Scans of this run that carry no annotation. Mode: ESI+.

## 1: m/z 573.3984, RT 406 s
# Mass	RA
573.3947	9999
321.2411	3332
191.1026	2534
571.3979	2464
570.3843	1996
111.0815	1925
147.1127	1783
317.1688	1760
429.3037	1620
335.2538	1572

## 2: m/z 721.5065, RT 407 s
# Mass	RA
721.5068	9999
719.4536	619
718.4622	299
121.1019	262
377.2631	230
549.3470	217
605.3928	211
717.4777	209
393.2544	188
718.5007	169

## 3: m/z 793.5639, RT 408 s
# Mass	RA
793.5631	9999
471.2364	491
791.5054	491
791.5414	459
791.5315	452
680.3598	426
789.5278	328
722.5018	312
184.0738	306
215.1770	299

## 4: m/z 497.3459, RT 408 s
# Mass	RA
497.3472	9999
495.3271	3525
185.0819	1587
458.3257	1410
279.1193	1394
455.2715	1250
379.2563	1089
174.1476	945
262.1529	929
288.1951	914

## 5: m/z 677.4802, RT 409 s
# Mass	RA
677.4808	9999
675.4556	881
345.2425	778
345.2016	524
349.2675	482
674.3884	361
617.4020	358
643.3348	286
673.4644	263
436.2368	260

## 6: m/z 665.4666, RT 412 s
# Mass	RA
384.1905	9999
663.4294	6044
385.1932	4345
272.0601	3780
304.2607	3323
367.1852	3180
493.3261	3180
109.0993	2969
147.1130	2933
322.2384	2721

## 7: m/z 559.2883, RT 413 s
# Mass	RA
559.2882	9999
142.9393	1850
261.1532	748
557.3737	725
147.1160	659
439.3344	651
161.1313	637
455.3494	629
262.1497	592
556.3872	592

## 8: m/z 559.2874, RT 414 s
# Mass	RA
559.2878	9999
557.3808	1288
439.3380	1241
142.9387	890
556.3925	808
261.1482	673
479.3395	533
319.2194	527
135.1142	498
231.1385	498

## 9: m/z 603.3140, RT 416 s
# Mass	RA
603.3122	9999
600.4546	4619
142.9375	2118
601.4422	1655
601.4581	1545
601.4279	1247
483.3589	1239
599.4445	1145
523.3586	965
389.2471	917

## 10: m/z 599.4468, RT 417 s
# Mass	RA
599.4425	9999
597.4067	1725
597.4259	1433
261.1802	1272
121.0977	1257
270.1432	1257
303.1919	1228
596.3996	1140
233.1139	1082
331.2084	1023

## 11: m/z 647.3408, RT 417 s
# Mass	RA
647.3398	9999
527.3880	2367
645.4259	1037
644.4308	751
145.1037	566
287.1802	560
142.9356	541
612.4069	528
531.3658	496
631.4579	439

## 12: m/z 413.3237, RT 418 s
# Mass	RA
413.3222	9999
131.0904	724
121.0976	699
107.0897	650
392.0885	626
147.1167	613
217.1066	589
237.8495	589
139.1239	577
109.0660	564

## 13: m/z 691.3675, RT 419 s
# Mass	RA
691.3679	9999
571.4133	1809
689.4598	684
572.4256	577
142.9366	553
363.2115	364
505.3246	344
265.1061	299
203.1541	291
155.1562	282

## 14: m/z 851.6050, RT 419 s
# Mass	RA
851.6055	9999
849.5540	261
345.2111	177
679.4562	173
848.5210	173
780.4229	170
435.3142	161
121.0975	150
292.2057	139
711.4756	139

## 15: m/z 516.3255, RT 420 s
# Mass	RA
516.3240	9999
513.3513	4736
514.3587	3037
397.2717	1485
371.2493	1417
217.1171	1363
495.3426	1309
514.4362	1188
398.2785	972
455.3040	972

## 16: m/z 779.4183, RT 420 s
# Mass	RA
779.4190	9999
659.4724	2008
777.5132	987
730.4177	807
121.1018	741
615.4466	732
283.1099	724
775.5079	724
497.3196	716
776.5582	691

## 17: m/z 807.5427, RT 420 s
# Mass	RA
807.5428	9999
184.0698	1844
805.5237	1743
805.4637	1529
185.0755	1069
788.5421	900
497.3286	799
513.3193	754
803.5552	742
804.5413	731

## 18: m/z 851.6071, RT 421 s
# Mass	RA
851.6060	9999
163.1152	193
672.4528	188
849.5146	184
849.6481	178
365.1395	165
547.3593	153
359.2165	129
696.4140	114
307.1411	113

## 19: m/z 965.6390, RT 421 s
# Mass	RA
965.6364	9999
433.2378	748
195.1039	731
483.3768	679
125.0997	670
693.1014	635
963.5823	635
465.3349	627
554.3740	583
961.6545	583

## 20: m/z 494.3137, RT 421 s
# Mass	RA
494.3143	9999
381.2767	9052
491.3667	2551
491.3246	2510
423.2956	2365
439.3231	2284
382.2863	2242
492.3293	2160
491.3572	2037
313.2767	1810

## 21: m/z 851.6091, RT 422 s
# Mass	RA
851.6074	9999
849.5768	536
849.5333	443
667.4988	271
399.2706	256
313.2168	240
195.0984	234
529.3455	231
105.0642	203
333.2576	203

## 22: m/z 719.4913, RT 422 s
# Mass	RA
719.4897	9999
717.4747	635
716.4526	459
716.5427	444
463.2504	387
716.4903	346
184.0736	342
381.2072	331
347.2557	293
193.1231	286

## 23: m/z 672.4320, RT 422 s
# Mass	RA
347.2555	9999
672.4329	9350
348.2604	2710
670.4365	2142
669.4299	1334
669.5096	935
313.2780	788
515.3634	756
249.1585	746
427.2881	724

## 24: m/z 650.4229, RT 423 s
# Mass	RA
650.4211	9999
647.4397	864
648.4387	751
647.3463	553
335.2135	383
325.1959	368
648.3558	368
337.1176	364
437.2423	312
229.1131	298

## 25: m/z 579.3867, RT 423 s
# Mass	RA
579.3880	9999
577.4056	8861
323.1526	3154
576.3921	3010
267.1202	2868
313.2041	2074
335.2643	2046
193.1341	1704
209.1614	1676
251.2198	1590

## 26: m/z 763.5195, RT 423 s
# Mass	RA
763.5179	9999
761.5024	3391
437.3022	2325
761.5371	1783
760.4848	1661
365.1294	1573
341.1522	1556
439.3137	1416
435.3120	1363
717.4817	1346

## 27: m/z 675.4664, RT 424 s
# Mass	RA
675.4649	9999
348.2583	1561
347.2564	1114
673.4490	545
184.0706	425
419.2176	415
349.2639	341
672.4358	291
515.3664	271
420.2404	267

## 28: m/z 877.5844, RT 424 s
# Mass	RA
877.5852	9999
875.5721	932
595.3270	386
349.1817	343
399.2796	335
161.1339	309
287.1516	309
551.3741	309
509.3306	301
437.3035	292

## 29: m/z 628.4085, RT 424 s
# Mass	RA
628.4097	9999
347.2591	1110
625.4458	651
625.3708	573
626.4349	564
625.4824	523
421.3455	504
491.3180	431
626.3768	394
334.2382	381

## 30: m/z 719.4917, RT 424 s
# Mass	RA
719.4897	9999
717.4734	2966
417.2170	1882
716.4432	1744
401.2271	1593
347.2593	1305
716.4867	1278
431.3202	1195
265.1415	1126
463.2567	1085

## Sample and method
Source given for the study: Homo sapiens
Acquired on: maXis
Study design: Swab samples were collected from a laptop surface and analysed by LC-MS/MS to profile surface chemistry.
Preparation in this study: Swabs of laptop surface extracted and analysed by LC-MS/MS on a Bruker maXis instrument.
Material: laptop surface swab
Setting: laptop surface
Title: laptop v3
Keywords: Laptop
Repository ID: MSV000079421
